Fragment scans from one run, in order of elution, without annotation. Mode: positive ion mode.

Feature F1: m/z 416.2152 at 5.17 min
409.160(2.4)
398.121(1.0)
295.113(1.6)
282.136(1.8)
281.139(3.6)
279.119(1.1)
161.134(3.0)
139.100(1.2)
135.079(21.6)
133.063(3.2)
129.065(1.3)
129.050(2.1)
121.089(1.9)
120.088(10.7)
119.085(100.0)
115.055(1.7)
107.087(3.1)

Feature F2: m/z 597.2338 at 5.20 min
597.239(100.0)
595.312(13.5)
595.277(10.1)
555.186(39.7)
554.182(58.3)
541.323(11.3)
537.291(9.6)
531.621(9.6)
465.155(14.1)
462.143(18.0)
437.185(10.4)
408.128(9.9)
407.113(15.2)
324.270(11.0)
317.176(10.1)
264.174(9.3)
251.083(9.6)
177.112(11.0)
175.132(13.0)
134.086(11.8)
133.084(11.0)
87.078(10.1)

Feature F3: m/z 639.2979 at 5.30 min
639.303(100.0)
637.281(16.2)
582.259(12.7)
581.253(11.9)
581.207(10.4)
579.280(31.7)
578.272(11.4)
559.275(24.4)
521.245(22.3)
520.258(10.7)
519.252(22.3)
482.291(11.9)
459.239(18.8)
339.191(11.7)
323.251(10.2)
287.141(11.9)
259.169(22.6)
185.155(11.7)
161.134(11.7)
157.103(19.0)
149.133(15.0)
104.906(9.6)

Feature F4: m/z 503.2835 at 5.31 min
503.281(100.0)
501.306(20.3)
490.899(5.9)
484.103(4.9)
468.137(5.2)
458.281(9.0)
457.283(15.7)
435.144(10.3)
427.245(7.6)
380.063(5.7)
367.209(7.9)
307.195(5.9)
293.958(6.3)
247.170(13.0)
229.158(7.3)
225.162(4.8)
200.152(4.4)
195.104(5.6)
159.115(7.8)
157.104(4.4)
147.113(5.7)
132.100(4.8)

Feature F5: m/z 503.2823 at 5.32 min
503.281(100.0)
501.299(10.8)
499.337(4.2)
458.275(6.1)
458.167(7.0)
457.278(14.1)
454.989(5.0)
440.294(5.4)
371.253(5.0)
367.218(7.8)
350.156(4.2)
310.206(4.2)
279.240(4.4)
265.176(4.7)
263.046(5.0)
232.182(4.4)
187.146(5.4)
158.107(4.0)
147.119(7.9)
145.110(5.1)
133.100(6.3)
114.096(5.9)

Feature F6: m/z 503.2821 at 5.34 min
503.282(100.0)
501.299(9.7)
483.747(4.1)
463.176(5.2)
458.304(4.9)
457.286(6.6)
427.220(8.9)
399.236(10.8)
371.256(7.1)
368.238(4.6)
354.150(4.9)
325.262(6.4)
265.183(4.3)
247.165(6.2)
229.155(6.9)
227.098(5.4)
221.118(3.9)
203.176(6.1)
187.146(5.1)
167.107(4.1)
166.093(6.9)
132.093(3.8)

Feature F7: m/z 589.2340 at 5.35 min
589.233(100.0)
587.346(4.4)
587.050(3.7)
586.350(4.2)
586.057(9.9)
558.010(5.8)
513.262(5.8)
480.183(3.8)
459.171(7.7)
436.190(3.9)
424.198(3.7)
411.316(4.0)
309.954(4.4)
247.107(3.9)
245.935(5.0)
231.116(6.7)
221.139(6.2)
194.119(4.2)
185.072(6.6)
177.116(4.7)
177.024(3.7)
87.044(5.8)

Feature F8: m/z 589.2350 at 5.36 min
589.234(100.0)
587.344(3.9)
586.053(5.0)
558.019(4.9)
480.177(3.0)
459.173(4.3)
443.174(3.9)
424.199(3.3)
389.166(4.3)
329.147(3.8)
323.137(4.7)
322.121(4.4)
306.127(6.5)
301.171(3.2)
293.118(2.8)
278.128(2.8)
214.083(3.8)
213.072(7.0)
186.094(2.9)
185.075(10.8)
123.025(4.7)
89.055(3.5)

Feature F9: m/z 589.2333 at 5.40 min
589.231(100.0)
587.339(9.6)
586.366(6.9)
586.044(8.5)
480.192(6.9)
460.170(8.0)
459.170(9.3)
431.215(6.8)
389.172(12.5)
333.201(8.6)
323.139(8.5)
279.210(5.5)
278.138(6.5)
263.149(5.7)
213.074(8.7)
196.072(5.6)
185.075(13.0)
184.067(9.1)
177.120(5.9)
123.025(6.9)
113.025(5.6)
87.042(5.5)

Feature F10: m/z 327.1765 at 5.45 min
327.176(100.0)
325.158(8.8)
307.139(13.3)
287.103(8.5)
282.283(15.3)
269.152(12.6)
213.063(9.5)
207.171(13.9)
186.031(11.6)
185.024(16.0)
171.009(9.5)
149.132(13.6)
131.084(22.1)
124.118(10.2)
123.083(12.2)
121.061(11.2)
101.060(22.4)
96.008(8.5)
95.090(10.9)
95.046(8.2)
85.063(11.6)
78.008(10.5)

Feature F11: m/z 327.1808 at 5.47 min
327.182(100.0)
317.182(14.8)
287.175(8.4)
283.277(8.1)
283.097(12.6)
282.271(10.3)
265.274(8.7)
245.082(10.3)
205.189(10.0)
199.039(11.6)
197.109(16.1)
195.142(8.1)
185.025(11.9)
171.098(8.1)
171.009(7.7)
153.035(8.1)
149.137(16.8)
145.096(8.1)
112.077(7.4)
107.086(18.4)
91.031(9.0)
85.101(11.0)

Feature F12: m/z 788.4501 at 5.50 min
786.543(8.7)
769.425(11.3)
637.328(8.7)
487.278(8.4)
466.317(8.4)
464.263(16.8)
463.275(16.3)
462.259(100.0)
462.164(8.2)
435.160(8.4)
419.223(51.0)
419.180(15.9)
401.201(8.2)
367.231(9.9)
299.259(14.4)
295.220(8.4)
253.167(8.2)
251.180(9.9)
228.146(12.3)
213.165(8.9)
171.136(8.4)
159.115(14.7)

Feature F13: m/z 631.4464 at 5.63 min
631.444(14.0)
614.419(3.7)
613.418(12.3)
463.250(1.2)
201.175(1.0)
200.172(13.3)
199.169(100.0)
177.110(1.7)
133.086(5.3)
89.059(5.9)

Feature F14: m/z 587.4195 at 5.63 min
587.418(14.0)
570.399(3.8)
569.388(14.2)
201.175(2.1)
200.173(11.6)
199.169(100.0)
177.114(1.1)
133.085(5.3)
89.060(4.9)

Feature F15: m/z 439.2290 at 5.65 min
439.234(85.4)
437.309(4.3)
437.252(24.6)
437.201(4.9)
436.742(3.0)
423.325(4.3)
379.208(9.6)
377.224(4.1)
319.237(3.3)
319.169(5.6)
306.134(3.4)
299.256(4.1)
221.139(3.1)
201.179(3.0)
200.173(6.1)
199.169(100.0)
177.164(4.7)
155.142(3.5)
149.133(4.0)
133.085(16.6)
95.085(2.9)
89.059(10.2)

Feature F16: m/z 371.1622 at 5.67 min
371.161(100.0)
355.225(6.9)
353.255(8.3)
347.209(8.5)
346.214(18.1)
328.208(12.5)
306.995(8.8)
302.163(6.7)
297.805(8.8)
257.090(6.4)
249.187(8.8)
247.932(8.8)
239.157(9.3)
226.208(6.4)
209.951(6.1)
173.064(9.9)
129.051(6.4)
119.084(6.1)
106.072(6.4)
99.077(5.9)
91.052(6.4)
85.101(7.2)

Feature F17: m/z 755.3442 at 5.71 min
755.351(100.0)
753.367(47.9)
752.479(19.5)
752.409(15.4)
752.356(29.1)
749.351(10.3)
695.328(14.7)
694.384(11.9)
693.349(16.7)
670.893(10.1)
633.328(8.0)
583.342(8.3)
515.258(15.1)
393.248(10.1)
389.276(9.9)
257.264(9.2)
221.139(12.6)
199.176(9.6)
199.126(8.0)
177.112(20.4)
171.118(15.1)
89.061(8.9)

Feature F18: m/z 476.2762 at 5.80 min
476.278(92.9)
472.176(21.2)
455.180(10.2)
454.172(23.8)
437.247(8.6)
434.231(31.7)
433.231(100.0)
416.221(8.4)
415.224(16.7)
411.238(9.4)
364.298(11.5)
353.257(16.5)
314.274(20.7)
313.286(12.8)
307.160(8.4)
251.235(8.4)
227.136(9.4)
224.174(8.6)
200.177(8.6)
195.005(21.2)
179.181(8.4)
164.015(8.9)

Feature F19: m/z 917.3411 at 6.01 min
914.479(6.7)
913.582(7.7)
913.468(6.4)
866.264(5.1)
825.540(5.9)
677.976(5.1)
673.702(5.5)
595.150(7.0)
579.143(11.1)
578.136(41.9)
577.132(100.0)
346.720(5.2)
346.263(5.8)
225.058(4.9)
215.157(4.8)
211.146(4.9)
209.092(5.1)
193.050(18.9)
173.095(4.7)
171.119(6.4)
149.020(17.0)
133.099(7.1)

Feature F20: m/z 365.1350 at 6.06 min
365.139(100.0)
349.269(9.8)
349.197(8.3)
322.151(6.1)
311.150(4.9)
262.967(9.2)
248.992(6.1)
181.152(6.7)
170.126(10.1)
169.101(6.1)
149.131(5.2)

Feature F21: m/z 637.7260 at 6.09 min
637.717(49.3)
636.081(43.1)
635.396(40.9)
635.341(23.9)
634.920(19.7)
634.755(22.2)
630.400(26.1)
495.254(19.0)
407.204(29.6)
291.231(36.5)
254.145(19.5)
247.206(27.8)
232.128(26.1)
221.137(26.3)
210.116(28.8)
177.111(92.6)
147.079(19.9)
144.079(23.4)
134.091(21.9)
133.085(100.0)
121.064(22.2)
89.059(86.7)

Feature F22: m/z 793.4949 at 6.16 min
791.500(100.0)
790.996(99.4)
790.550(17.2)
790.471(8.4)
789.516(13.6)
782.982(7.5)
782.495(8.2)
451.229(8.6)
291.230(22.2)
265.162(7.5)
248.210(10.0)
247.205(18.8)
227.201(50.6)
221.138(21.4)
199.123(10.3)
177.112(22.8)
166.091(9.6)
133.086(49.9)
131.070(9.9)
102.068(8.3)
89.060(45.9)
87.043(10.3)

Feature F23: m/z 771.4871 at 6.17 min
769.486(24.5)
768.984(29.6)
761.474(2.3)
451.232(2.6)
407.203(2.0)
359.281(2.4)
291.231(5.4)
265.164(4.8)
247.206(5.9)
243.151(2.8)
228.204(15.7)
227.200(100.0)
221.138(5.5)
177.111(11.5)
175.096(2.3)
165.091(3.7)
144.077(2.2)
133.086(21.9)
121.064(4.3)
117.090(2.4)
89.059(18.0)
87.043(4.3)

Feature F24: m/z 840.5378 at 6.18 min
840.538(100.0)
838.509(4.1)
838.006(5.0)
837.503(6.3)
836.586(2.7)
639.355(2.3)
228.204(3.0)
227.201(4.4)
133.087(1.7)

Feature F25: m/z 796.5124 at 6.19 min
796.512(100.0)
794.984(1.4)
794.481(3.6)
793.977(6.7)
793.477(8.7)
792.555(2.6)
595.328(2.9)
228.204(2.4)
227.201(2.9)
177.113(1.9)
133.085(2.6)
89.060(1.7)

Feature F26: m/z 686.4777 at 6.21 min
686.478(4.3)
359.280(2.2)
265.164(1.0)
229.206(1.5)
228.204(15.9)
227.200(100.0)
221.138(1.8)
177.112(4.1)
133.086(7.6)
89.059(5.7)

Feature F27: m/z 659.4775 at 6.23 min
659.477(14.5)
642.451(3.4)
641.448(8.3)
597.424(1.1)
463.252(1.7)
271.227(1.0)
229.206(1.5)
228.204(16.2)
227.201(100.0)
177.112(3.0)
133.085(6.5)
89.059(5.3)

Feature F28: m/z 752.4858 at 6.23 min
752.486(100.0)
749.952(1.5)
749.455(1.4)
551.305(2.3)
228.203(2.2)
227.200(3.1)
133.086(1.7)

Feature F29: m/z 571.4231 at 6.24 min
571.425(12.2)
555.401(1.4)
554.398(6.4)
553.394(19.6)
359.279(1.5)
229.207(1.4)
228.203(15.9)
227.201(100.0)
177.112(3.1)
133.086(5.1)
89.059(4.4)

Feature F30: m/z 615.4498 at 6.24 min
615.451(13.8)
598.425(3.9)
597.422(11.9)
553.395(1.0)
419.226(1.5)
229.208(1.7)
228.204(15.0)
227.201(100.0)
177.112(2.4)
133.085(5.4)
89.059(5.5)

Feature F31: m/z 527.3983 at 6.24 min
527.399(4.5)
510.373(3.7)
509.368(14.8)
229.205(1.6)
228.204(14.5)
227.201(100.0)
177.112(2.5)
133.086(4.2)
89.059(3.0)

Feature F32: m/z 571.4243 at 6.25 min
571.425(10.7)
555.399(1.3)
554.398(5.3)
553.396(17.0)
229.207(1.4)
228.204(16.8)
227.201(100.0)
221.138(1.1)
177.112(2.3)
133.085(4.4)
89.059(3.9)

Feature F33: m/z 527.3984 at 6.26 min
527.399(5.5)
510.373(4.8)
509.368(16.1)
229.207(1.7)
228.204(16.2)
227.200(100.0)
177.111(1.9)
133.086(4.2)
89.059(3.8)

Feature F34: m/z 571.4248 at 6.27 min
571.424(8.3)
554.398(4.4)
553.395(13.6)
229.206(1.7)
228.204(15.4)
227.201(100.0)
177.112(2.2)
133.085(3.9)
89.059(3.3)

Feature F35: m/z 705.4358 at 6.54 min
705.440(100.0)
703.509(4.6)
703.386(8.4)
702.929(4.7)
702.481(12.5)
701.927(4.9)
643.375(7.5)
614.364(5.4)
583.360(9.2)
527.323(4.5)
523.328(5.4)
465.310(5.3)
343.264(9.5)
283.240(5.2)
227.201(13.9)
215.181(4.5)
198.141(5.9)
177.112(5.0)
167.099(4.4)
145.099(4.6)
127.148(6.2)
89.058(6.7)

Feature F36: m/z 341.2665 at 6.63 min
341.265(100.0)
339.064(4.8)
316.694(4.1)
305.285(3.7)
268.264(2.2)
212.004(2.5)
209.113(3.2)
185.128(2.2)
181.122(2.1)
179.178(2.5)
97.098(2.7)
88.050(2.0)

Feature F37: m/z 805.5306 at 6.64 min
805.528(100.0)
803.518(2.1)
802.580(3.2)
801.585(2.3)
751.396(1.9)
750.416(2.0)
691.358(2.2)
571.325(2.0)
569.344(3.8)
511.305(2.8)
510.326(2.3)
507.272(1.9)
429.307(2.0)
381.286(2.0)
371.201(1.8)
369.273(2.3)
243.171(3.5)
183.119(2.7)
177.164(1.9)
147.116(2.3)
121.103(2.8)
89.059(3.7)

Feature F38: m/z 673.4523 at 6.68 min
673.449(100.0)
671.437(3.4)
671.384(1.9)
670.740(1.1)
670.491(1.8)
670.411(1.4)
578.813(1.2)
477.278(1.0)
417.301(1.7)
375.199(2.7)
323.263(1.5)
307.271(1.1)
291.230(1.7)
252.179(1.1)
227.198(2.5)
221.146(1.5)
185.118(1.2)
177.104(1.9)
165.090(1.5)
133.088(2.5)
121.099(1.5)
89.059(2.2)

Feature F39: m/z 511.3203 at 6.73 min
511.318(100.0)
509.360(4.5)
508.832(3.3)
508.298(4.1)
501.335(6.3)
500.836(4.8)
500.328(6.3)
327.201(3.2)
257.237(5.7)
256.236(22.9)
255.231(100.0)
228.205(14.0)
227.199(58.1)
221.141(3.7)
204.154(3.1)
177.109(2.7)
166.088(3.4)
133.085(10.8)
121.106(4.4)
95.083(3.3)
89.058(15.8)
87.044(2.8)

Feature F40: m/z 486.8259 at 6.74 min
485.271(43.1)
484.326(3.4)
414.252(3.0)
413.252(7.1)
397.245(2.3)
377.216(2.0)
293.211(3.0)
276.157(3.1)
256.235(14.3)
255.232(100.0)
233.226(2.2)
211.206(3.3)
177.111(8.6)
175.097(2.0)
166.092(2.7)
165.164(2.1)
135.120(2.3)
133.085(7.2)
109.101(5.2)
95.084(2.2)
90.065(2.2)
89.058(6.3)

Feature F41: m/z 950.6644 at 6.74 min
950.661(43.6)
947.623(1.5)
947.564(1.6)
942.252(1.3)
933.637(1.9)
893.456(1.3)
753.500(1.3)
715.446(1.4)
493.830(1.4)
414.259(1.2)
337.253(1.5)
299.255(2.2)
291.226(1.5)
265.165(1.8)
256.235(17.1)
255.232(100.0)
209.143(1.3)
177.113(2.3)
133.086(8.5)
131.071(1.9)
89.060(8.5)
87.043(3.0)

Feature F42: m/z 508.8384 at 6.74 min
508.836(5.3)
507.295(9.5)
500.836(5.4)
500.326(5.0)
448.265(3.6)
447.275(5.8)
377.209(2.8)
256.237(16.3)
255.233(100.0)
232.131(4.4)
228.204(13.4)
227.200(79.6)
211.204(3.5)
199.123(4.3)
177.112(2.4)
173.133(2.4)
146.097(2.9)
133.085(9.9)
123.118(4.2)
95.082(3.3)
89.057(8.3)
87.043(2.5)

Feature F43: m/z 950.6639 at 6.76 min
950.663(45.9)
948.628(1.6)
947.582(1.1)
947.544(1.3)
934.642(1.8)
933.647(1.8)
889.630(1.2)
727.419(1.1)
596.360(1.2)
300.263(1.3)
299.263(1.5)
257.237(1.2)
256.235(12.1)
255.232(100.0)
221.142(1.1)
211.209(1.6)
191.182(1.3)
177.111(6.1)
133.084(8.7)
130.957(1.1)
89.058(4.6)
87.044(1.2)

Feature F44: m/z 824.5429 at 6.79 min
824.544(100.0)
820.592(3.0)
595.332(2.1)
257.238(1.2)
256.236(3.3)
255.231(3.1)

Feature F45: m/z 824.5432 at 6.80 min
824.543(100.0)
820.593(2.4)
595.332(3.1)
256.236(3.7)
255.233(2.6)

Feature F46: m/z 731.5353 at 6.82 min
731.535(29.0)
715.518(1.0)
714.508(3.8)
713.506(10.0)
507.276(2.0)
257.238(1.9)
256.235(17.2)
255.232(100.0)
177.112(2.5)
133.085(5.9)
89.059(4.8)

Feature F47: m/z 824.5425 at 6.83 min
824.544(100.0)
821.592(1.2)
820.590(2.6)
595.328(2.0)
256.235(3.5)
255.231(2.5)

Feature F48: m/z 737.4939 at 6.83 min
737.494(11.0)
735.488(100.0)
507.277(1.1)

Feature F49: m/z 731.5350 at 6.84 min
731.535(28.7)
714.509(3.7)
713.505(9.8)
507.277(1.7)
257.239(1.6)
256.235(17.7)
255.232(100.0)
177.112(3.0)
133.085(6.8)
89.059(4.7)

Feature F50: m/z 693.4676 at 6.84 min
693.467(10.1)
691.461(100.0)
463.253(1.2)

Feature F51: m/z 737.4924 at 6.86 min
737.494(10.4)
735.487(100.0)
507.276(1.1)

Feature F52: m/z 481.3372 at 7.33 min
479.335(18.4)
478.801(1.6)
353.227(2.3)
309.191(1.4)
285.259(1.6)
284.310(1.3)
284.268(22.0)
283.263(100.0)
265.170(1.8)
221.139(4.1)
210.114(1.4)
206.900(1.5)
196.133(1.5)
188.102(2.0)
177.112(10.0)
133.085(24.7)
120.080(1.7)
111.119(2.0)
109.103(1.5)
102.069(1.4)
89.059(27.5)
87.043(4.4)

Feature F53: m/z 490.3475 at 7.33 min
488.780(2.0)
488.293(8.9)
411.304(1.9)
399.253(2.1)
377.215(3.0)
342.749(1.8)
285.272(3.1)
284.267(12.9)
283.262(100.0)
255.231(4.1)
239.234(4.3)
221.136(2.4)
177.111(3.5)
172.142(1.7)
171.135(9.0)
166.089(2.7)
137.136(1.7)
134.090(1.9)
133.085(7.8)
127.144(1.9)
89.058(3.2)
83.085(2.0)

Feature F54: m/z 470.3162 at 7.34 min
470.310(20.0)
311.156(4.5)
309.148(3.7)
307.218(3.9)
290.286(3.2)
285.269(5.1)
284.269(40.3)
283.262(100.0)
283.172(3.3)
262.994(3.4)
236.151(3.3)
221.137(7.8)
210.114(3.3)
188.099(3.4)
177.111(5.5)
166.087(5.7)
155.099(5.8)
123.117(3.8)
111.115(3.1)
102.073(4.1)
97.106(4.0)
89.059(13.1)

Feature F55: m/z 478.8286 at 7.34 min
476.304(1.8)
470.332(2.0)
432.697(1.9)
377.224(1.8)
309.189(1.6)
284.266(19.0)
283.264(100.0)
251.106(1.7)
239.237(4.9)
178.114(2.0)
177.111(4.6)
166.088(2.4)
155.096(3.5)
133.086(9.6)
133.062(2.3)
131.069(2.6)
129.049(1.7)
109.103(2.1)
95.086(2.7)
89.058(22.8)
85.102(3.7)
81.069(2.7)

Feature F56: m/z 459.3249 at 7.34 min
457.347(27.6)
457.282(2.2)
415.328(2.9)
310.311(3.1)
307.263(2.1)
284.267(22.4)
283.262(100.0)
265.170(2.1)
221.227(2.2)
221.137(7.8)
199.126(5.5)
177.114(9.3)
155.099(3.3)
146.092(2.9)
137.133(2.4)
133.087(20.5)
131.066(2.6)
124.083(3.0)
90.064(2.3)
89.059(30.3)
87.038(3.0)
80.053(2.6)

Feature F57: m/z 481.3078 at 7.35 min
481.306(100.0)
479.337(4.5)
470.822(1.2)
470.320(1.6)
353.218(1.0)
285.277(1.5)
284.266(13.7)
283.263(55.8)
265.162(1.2)
254.143(1.4)
239.238(3.1)
221.137(1.9)
199.173(2.1)
199.126(1.8)
188.103(1.2)
177.111(5.9)
155.096(1.0)
133.085(11.0)
131.072(1.2)
107.069(0.9)
89.059(11.7)
87.042(1.8)

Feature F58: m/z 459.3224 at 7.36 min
457.350(13.3)
415.254(1.6)
309.191(1.9)
284.267(20.8)
283.262(100.0)
283.161(1.5)
239.234(2.3)
222.147(1.6)
221.149(1.8)
221.121(1.7)
199.124(3.2)
189.163(1.5)
177.112(9.3)
175.090(1.5)
155.099(1.5)
134.095(1.9)
133.085(11.6)
91.053(2.1)
89.059(20.8)
87.044(3.4)
83.080(2.4)
81.067(1.6)

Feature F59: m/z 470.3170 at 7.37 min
470.315(16.4)
437.237(1.7)
351.203(1.9)
333.200(2.1)
287.146(1.6)
285.283(3.2)
284.267(29.5)
283.263(100.0)
282.133(1.7)
265.166(4.3)
239.236(6.7)
210.114(2.8)
188.102(8.6)
177.113(4.4)
169.188(1.7)
166.091(3.3)
133.085(4.2)
117.088(2.1)
97.101(3.0)
95.084(2.3)
89.059(13.1)
81.070(2.3)

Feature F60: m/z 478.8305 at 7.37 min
465.253(2.1)
444.116(3.1)
393.734(2.6)
329.242(2.6)
284.268(11.8)
283.264(100.0)
256.231(3.7)
255.228(8.8)
239.232(5.3)
177.115(10.2)
166.094(2.9)
155.099(4.1)
139.148(2.3)
133.085(17.1)
125.137(2.0)
98.086(2.0)
95.084(2.3)
91.057(2.4)
89.059(20.3)
87.042(3.7)
85.100(3.3)
83.079(2.0)

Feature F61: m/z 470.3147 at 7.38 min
470.317(14.6)
467.292(5.9)
421.362(3.4)
362.396(4.5)
289.292(3.7)
289.163(4.6)
285.270(4.0)
284.265(22.8)
283.262(100.0)
283.162(6.0)
243.162(5.8)
239.236(14.9)
232.128(6.1)
225.097(3.9)
221.226(5.8)
210.115(3.3)
205.108(3.2)
177.111(5.2)
175.093(4.5)
164.150(3.4)
133.082(7.6)
123.114(4.9)

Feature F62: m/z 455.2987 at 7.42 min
455.297(100.0)
453.337(6.7)
452.364(5.1)
452.324(4.3)
319.298(4.6)
284.270(5.4)
283.263(8.8)
275.274(4.5)
255.235(4.3)
245.189(8.2)
199.171(6.7)
198.941(4.6)
175.076(4.8)
173.079(5.3)
171.135(4.2)
166.088(5.3)
152.061(5.1)
149.131(5.0)
147.119(4.2)
143.103(4.2)
133.090(5.0)
111.083(5.3)

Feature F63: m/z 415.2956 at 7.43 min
413.352(6.8)
355.286(8.9)
309.268(7.5)
284.268(13.5)
283.263(100.0)
239.225(6.8)
236.242(8.7)
199.152(6.5)
195.110(6.5)
178.116(8.9)
177.110(8.7)
176.106(7.7)
175.093(15.2)
174.078(11.1)
135.119(21.0)
133.085(24.6)
123.113(10.9)
117.089(7.5)
95.089(12.8)
89.056(7.7)
85.098(7.7)
83.087(21.5)

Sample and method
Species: Homo sapiens
Instrument: maXis impact HD
Study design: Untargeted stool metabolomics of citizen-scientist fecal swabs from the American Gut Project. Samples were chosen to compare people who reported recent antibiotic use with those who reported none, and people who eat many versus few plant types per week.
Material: stool (fecal swab)
Extract: 90% ethanol-water
Method: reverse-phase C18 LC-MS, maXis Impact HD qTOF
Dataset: American Gut Phase 1 - Metabolomics
